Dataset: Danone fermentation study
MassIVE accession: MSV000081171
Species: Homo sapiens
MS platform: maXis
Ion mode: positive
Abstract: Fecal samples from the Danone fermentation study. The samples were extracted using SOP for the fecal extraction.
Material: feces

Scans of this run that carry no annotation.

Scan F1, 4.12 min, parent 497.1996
strong (>30%): 259.0955 260.0972 261.1061 497.2035
medium (5-30%): 127.0386 131.0842 175.0770 206.0807 214.0584 216.9851 236.1033 317.1454 332.9817 335.0537 345.2111 347.0349 352.1231 356.1429 398.1990 407.8121 416.2394 432.1292 437.1736 438.1883 449.3000 451.1917 459.2934 495.2681

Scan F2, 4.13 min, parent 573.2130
strong (>30%): 259.0957 261.1085 337.1050
medium (5-30%): 260.0960 338.1088 365.1335
weak (<5%): 168.9500 262.1087 337.0192 340.4207 419.0067 472.1875 552.2944

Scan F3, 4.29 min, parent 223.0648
strong (>30%): 105.0338 105.9582 109.0277 122.1003 125.0720 135.0726 139.1186 147.0399 154.9454 167.0345 167.1089 168.0649 172.0185 197.0123 202.1061 205.0030 207.0320 208.9837 209.1393 215.0211
medium (5-30%): 84.9606 123.9862 163.1050 210.0160 213.9693

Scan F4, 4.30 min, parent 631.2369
strong (>30%): 345.1402
medium (5-30%): 81.0339 85.0722 125.0611 147.1031 154.9514 186.1081 201.0147 204.0491 253.1418 267.1163 286.8936 288.0967 289.1219 303.0823 311.1223 312.1707 337.1021 338.0947 346.1471 378.1547 418.1592 451.7594 505.2327 627.2164 629.2727 629.4312 631.2435

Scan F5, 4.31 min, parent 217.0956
strong (>30%): 105.0327 119.0628 163.0804 197.0143 204.0555 207.0597 215.0205
medium (5-30%): 98.9740 106.0378 107.0381 109.1024 135.9309 138.0965 153.0910 157.0282 160.2086 160.9827 181.1040 194.0887 194.9831 195.0500 196.9704 208.9842 209.0817

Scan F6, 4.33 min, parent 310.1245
strong (>30%): 100.0212 118.0329 166.9577
medium (5-30%): 83.0478 116.0169 184.9656 197.9953 223.0256 242.0583 254.0595 279.0791 310.1210
weak (<5%): 95.0513 117.0168 137.0925 149.0983 163.0726 173.9972 191.1251 197.9761 205.1193 234.1831 237.0386 250.1258 256.1440 266.1997 276.0936 308.2013

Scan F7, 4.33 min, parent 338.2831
strong (>30%): 338.2802
medium (5-30%): 226.1565
weak (<5%): 80.0486 94.1034 95.0815 135.0847 144.0826 149.0597 153.1270 154.1377 207.9207 211.1276 221.1482 226.1205 239.2369 252.9814 257.1505 263.1284 292.9221 296.0665 308.0581 336.1282 336.6588

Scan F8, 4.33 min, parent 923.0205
strong (>30%): 677.9770 789.9913 923.0120
medium (5-30%): 247.9319 319.9334 321.9313 341.9351 433.9424 451.9543 453.9470 545.9594 565.9645 566.9549 657.9676 678.9738 790.9941
weak (<5%): 175.9868 185.9481 229.9218 245.9369 250.9125 256.9660 299.9290 431.9453 454.9311 543.9592 563.9675 808.0031

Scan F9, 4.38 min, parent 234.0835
strong (>30%): 105.0346 123.1175 133.1016 210.0865 234.0847
medium (5-30%): 85.0647 94.0678 172.1174 172.9572 175.1151 178.1186 189.0267 203.1179

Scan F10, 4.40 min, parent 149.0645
strong (>30%): 105.0351
medium (5-30%): 99.0025 106.0386 131.9312 132.0060 133.9803

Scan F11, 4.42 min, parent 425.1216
strong (>30%): 163.0736 180.9965 425.1261
medium (5-30%): 95.0488 130.0667 131.0783 143.0899 145.0468 145.1053 148.1208 149.0586 152.9977 163.0452 171.1105 211.0970 221.1225 233.0789 246.9248 321.2292 326.0981 334.0979 353.2414 365.1930 367.3571 374.8670 391.3013 406.1961 423.1352

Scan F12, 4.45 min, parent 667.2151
strong (>30%): 337.1033 353.1001
medium (5-30%): 338.1113 354.1040
weak (<5%): 353.0385 355.1033

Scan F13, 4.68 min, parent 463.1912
strong (>30%): 463.1934
medium (5-30%): 124.0784 243.0563 248.9259 261.1069 294.9645 336.1270 337.1134 347.1079 392.6860 397.2025
weak (<5%): 95.0878 133.0868 163.0386 203.0305 208.1767 225.1137 227.0145 261.8393 358.1443 394.7542 401.1866 403.1461 407.2277 434.0771 442.2644 444.2604 461.2605

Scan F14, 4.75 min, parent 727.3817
strong (>30%): 337.1075
medium (5-30%): 247.2529 337.2479 338.1037 339.1097 413.2686 468.7235 494.1192
weak (<5%): 89.0585 177.0426 181.0824 228.8847 242.1133 340.1151 361.1911 418.2534 434.0765 442.8498 446.1755 466.2514 479.0480 500.2650 508.4870 509.5894 589.1334 628.2794 637.6215 664.2482

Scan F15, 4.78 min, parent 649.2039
strong (>30%): 337.1043
medium (5-30%): 335.0891 338.1098
weak (<5%): 339.1120

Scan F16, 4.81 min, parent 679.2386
strong (>30%): 337.1053 365.1376 366.1378
medium (5-30%): 338.1072
weak (<5%): 147.0663 149.0672 175.1452 185.1339 189.1671 216.1331 223.1066 235.0963 251.1683 272.3262 275.1332 367.1239 367.1547 368.6703 379.0165 381.2058 501.1888 514.2587 563.2910 574.9298 585.2716 597.9492 604.2264 669.3006

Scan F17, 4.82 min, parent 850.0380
strong (>30%): 808.0040
medium (5-30%): 543.9562 563.9664 583.9835 584.0156 675.9971 806.8481 809.0076 850.0374
weak (<5%): 95.0513 155.1033 161.0623 213.1326 236.9600 248.9174 411.9451 431.9499 459.1988 509.0499 511.2149 538.1072 606.0695 615.1831 639.1685 659.7479 750.8906 807.8353 847.4584

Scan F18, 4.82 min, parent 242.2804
strong (>30%): 85.1011 137.0296 179.0051 195.1743 212.9147 221.1349

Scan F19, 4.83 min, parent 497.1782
strong (>30%): 497.1752
medium (5-30%): 99.0821 100.1122 105.0131 133.0823 138.0934 188.0755 191.0358 251.1672 338.1167 343.0701 357.0258 376.1161 381.0898 382.1064 443.2180 465.0614 477.2989 494.7757 495.1996 495.6772
weak (<5%): 117.9995 121.0631 261.1075 303.0004 340.6913 442.3479 466.2613

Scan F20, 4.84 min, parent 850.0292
strong (>30%): 807.9998
medium (5-30%): 359.9480 655.9684 675.9889 808.9935
weak (<5%): 141.0872 149.9515 245.9375 258.9570 277.0826 341.0048 346.9183 381.9496 389.1837 396.2565 401.1731 407.0282 415.0484 442.7494 451.9442 471.9535 496.4015 543.9503 687.7583 730.5488 807.8519 810.0025 823.3142

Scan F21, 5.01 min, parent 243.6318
strong (>30%): 119.0842 140.1211 156.0094 170.9103 172.1003 172.1248 178.9872 184.9858 214.1211 215.0253 223.0979 224.9082 232.1199 233.0542

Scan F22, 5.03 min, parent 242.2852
strong (>30%): 242.2870
medium (5-30%): 81.0681 93.0700 121.1063 150.9719 155.1427 163.0748 170.9160 191.0258 223.1124 232.1280
weak (<5%): 168.9939 177.1554 178.9379 192.9195

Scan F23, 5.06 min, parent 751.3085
strong (>30%): 437.1940
medium (5-30%): 438.1938 439.2000
weak (<5%): 303.1252 337.1026

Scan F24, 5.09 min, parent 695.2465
strong (>30%): 337.1062 381.1293 382.1333
medium (5-30%): 338.1112 381.0770 541.1699
weak (<5%): 109.0667 123.1150 159.0781 167.0696 173.0233 223.0623 239.1087 298.9197 314.8585 317.1019 325.1485 337.2096 351.1187 351.2196 366.1353 383.1298 413.9129 443.0969 456.1387 607.0364 693.3105 693.4671

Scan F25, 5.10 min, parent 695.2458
strong (>30%): 381.1305
medium (5-30%): 337.1034 338.0984 382.1308
weak (<5%): 123.0856 137.0562 189.9986 220.9318 307.1214 323.1875 324.8539 342.9154 353.1591 381.0497 384.2190 406.9704 424.1448 458.1020 526.5095 531.5546 535.3267 565.7589 632.2505 636.4298 637.0461 649.3524 656.9672 693.4320

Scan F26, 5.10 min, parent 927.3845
strong (>30%): 923.0110 924.0164
medium (5-30%): 247.9296 321.9284 678.9855 790.9904 867.3540 868.3661 925.0132
weak (<5%): 191.0911 201.0712 229.9205 245.9365 248.9171 249.8905 254.9697 266.9303 322.9339 396.7413 434.9343 454.9379 687.2778 789.9990 791.9934 807.3190 921.9926 922.8610 923.8246

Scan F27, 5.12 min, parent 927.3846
strong (>30%): 923.0119 924.0132
medium (5-30%): 247.9349 678.9823 790.9888 867.3689 925.0309 927.3840
weak (<5%): 182.1057 229.9169 250.9120 299.9256 321.9292 381.1413 451.9555 453.9462 545.9648 565.9678 566.9465 567.9645 677.9645 680.0046 747.3193 807.3336 808.3361 868.3564 922.0142 922.9066

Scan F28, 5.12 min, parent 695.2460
strong (>30%): 337.1075 381.1305
medium (5-30%): 382.1342 417.4118 460.1273 463.6727
weak (<5%): 156.0206 216.9820 234.9151 239.0634 243.1024 269.9574 283.2124 319.1267 325.1278 339.1747 342.2972 365.1340 377.2815 381.0436 396.9556 404.1076 479.4500 485.2422 557.1752 586.9982 651.4810 692.3007

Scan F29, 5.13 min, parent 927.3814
strong (>30%): 923.0161 924.0157
medium (5-30%): 229.9203 247.9325 321.9277 565.9571 678.9832 789.9966 790.9863 867.3665 922.0234 925.0207 927.3792
weak (<5%): 236.9598 245.9410 246.9174 248.9173 303.0189 365.2082 455.9318 566.9644 657.9785 677.9822 679.9758 792.0082 807.3310 868.3633 925.0735

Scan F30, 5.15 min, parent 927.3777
strong (>30%): 923.0120 924.0131
medium (5-30%): 321.9326 365.2093 677.9766 678.9788 790.9965 925.0255 927.3783
weak (<5%): 245.9333 247.9335 249.0033 250.9142 359.9374 431.9423 432.9434 433.9412 454.9498 545.9573 566.9583 567.2642 627.2839 747.3271 790.0039 791.9871 807.3412 867.3372 922.8665

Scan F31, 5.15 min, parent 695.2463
strong (>30%): 381.1308
medium (5-30%): 337.1037 338.1148 382.1278 383.1427 693.3939
weak (<5%): 125.0971 162.1002 195.0664 227.9402 260.1625 302.2233 337.0329 337.2322 352.2489 357.2012 366.2925 373.1883 381.1775 383.2098 399.1349 403.2756 407.0688 539.2831 549.9907 583.2139 617.6567 659.3278

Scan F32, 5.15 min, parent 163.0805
strong (>30%): 105.0334
medium (5-30%): 77.0340 153.0135

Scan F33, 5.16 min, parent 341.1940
strong (>30%): 163.0753 341.1906
medium (5-30%): 105.0333 163.0446 339.1070
weak (<5%): 109.1054 117.0144 128.0741 139.1089 149.0971 163.1193 164.9299 167.1103 198.0634 202.1651 225.1517 228.8990 235.0424 247.1754 248.2745 251.0821 284.9659 285.1353 311.2781 321.2581 337.9003 339.2611 339.3338

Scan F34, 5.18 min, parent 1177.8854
strong (>30%): 357.2791 785.5909
medium (5-30%): 358.2818 375.2896 786.5931 787.6061
weak (<5%): 161.1341 175.1495 215.1783 339.2653 340.2728 359.2834 376.2943 393.3003

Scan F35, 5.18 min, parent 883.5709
strong (>30%): 357.2794 358.2815 491.2786
medium (5-30%): 161.1295 321.2573 339.2778 359.2796 375.2902 449.2582 492.2759 785.6014
weak (<5%): 175.1437 181.1235 193.1068 195.1415 230.2067 235.2071 257.2245 275.2033 301.2258 340.2671 423.2610 473.2735 474.2692 495.2466 647.3455 701.2382 786.6245

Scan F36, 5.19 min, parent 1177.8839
strong (>30%): 357.2823 785.5996
medium (5-30%): 106.8593 171.1064 201.1612 212.9421 215.1771 240.1846 243.2144 334.1427 357.2151 358.2302 358.2768 359.2193 375.2946 447.2944 471.1568 473.2637 475.1486 590.8455 686.9050 732.7795 749.5468 772.7252 786.6082 787.3765 918.8518 942.4503

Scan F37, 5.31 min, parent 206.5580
strong (>30%): 105.0337
medium (5-30%): 77.0750 95.0490 117.0005 148.0873 160.9857 165.1153 179.0014 197.0147 204.0577
weak (<5%): 76.0198 77.0407 149.0925 150.9864 159.1131 161.1333 162.0009 166.0962 168.9971 170.9999 195.9358 196.2472 196.9568 198.0109 204.0244

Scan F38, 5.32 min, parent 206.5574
strong (>30%): 105.0334 195.0489
medium (5-30%): 106.0325 124.0856 135.0563 148.0799 150.9824 160.9942 165.1125 166.0970 179.0036 187.0287 197.0092 204.0580
weak (<5%): 77.0382 87.0452 198.0213 199.0718 202.0100

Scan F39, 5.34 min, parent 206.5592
strong (>30%): 105.0335 195.0478 197.0104
medium (5-30%): 83.0640 95.0461 96.0431 106.0436 113.9655 124.0688 124.0886 125.9841 148.0836 150.9828 160.9972 165.1136 176.9988 179.0029 179.9720 196.0557 196.1012

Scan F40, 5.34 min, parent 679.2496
strong (>30%): 337.1052 365.1372
medium (5-30%): 338.1062 366.1396
weak (<5%): 337.0563 339.1005 362.1956 365.0366 367.1498 677.4385

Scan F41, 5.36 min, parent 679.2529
strong (>30%): 337.1047 365.1367
medium (5-30%): 338.1098 366.1389
weak (<5%): 149.0588 337.2772 338.0575 363.1353 367.1463

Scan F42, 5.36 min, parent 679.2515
strong (>30%): 337.1051 365.1352
medium (5-30%): 338.1093 366.1392
weak (<5%): 363.1181 367.1401 677.4550

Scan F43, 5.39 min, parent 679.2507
strong (>30%): 337.1049 365.1353
medium (5-30%): 338.1092 366.1380
weak (<5%): 337.0641 363.1268 365.0707

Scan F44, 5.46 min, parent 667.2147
strong (>30%): 337.1052
medium (5-30%): 233.0784 338.1067 353.0996 373.2273
weak (<5%): 339.1098 339.2432 351.2104 355.2187 391.2332 665.3864

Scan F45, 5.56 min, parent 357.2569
strong (>30%): 357.2603
medium (5-30%): 163.0734 355.2792
weak (<5%): 83.0735 83.0882 107.0832 123.0785 131.0289 141.0304 149.0596 169.1228 174.9873 177.0766 181.0132 189.0726 215.0559 231.0524 234.9081 249.0656 253.0185 282.1878 306.9891 312.9863 320.7881 322.3192 333.1281 338.1770 340.2872

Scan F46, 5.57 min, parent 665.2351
strong (>30%): 337.1066 351.1209
medium (5-30%): 338.1108 351.0699 352.1259 353.1308
weak (<5%): 338.0656

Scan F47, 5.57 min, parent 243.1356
strong (>30%): 243.1357
medium (5-30%): 85.0997 99.1172 119.0891 127.1479 130.0918 149.0604 176.9855 212.9982 225.1710

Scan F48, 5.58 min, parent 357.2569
strong (>30%): 357.2611
medium (5-30%): 163.0759 355.2824
weak (<5%): 90.9777 105.0392 123.1147 131.0874 132.9990 135.0120 137.1297 156.1305 165.0902 172.9492 172.9949 176.8925 194.0843 214.9133 217.1056 217.1988 229.9799 258.0099 271.0258 301.1798 338.2097 338.2602 339.2568 339.7005 355.0059

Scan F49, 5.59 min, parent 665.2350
strong (>30%): 337.1046 351.1201
medium (5-30%): 338.1091 352.1242
weak (<5%): 351.0573 353.1212

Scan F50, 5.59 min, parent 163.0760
strong (>30%): 163.0740
medium (5-30%): 105.0345 105.0700 119.0482
weak (<5%): 144.9542

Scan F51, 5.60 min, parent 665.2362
strong (>30%): 337.1053 351.1207
medium (5-30%): 338.1075 352.1249
weak (<5%): 353.1275 663.4201
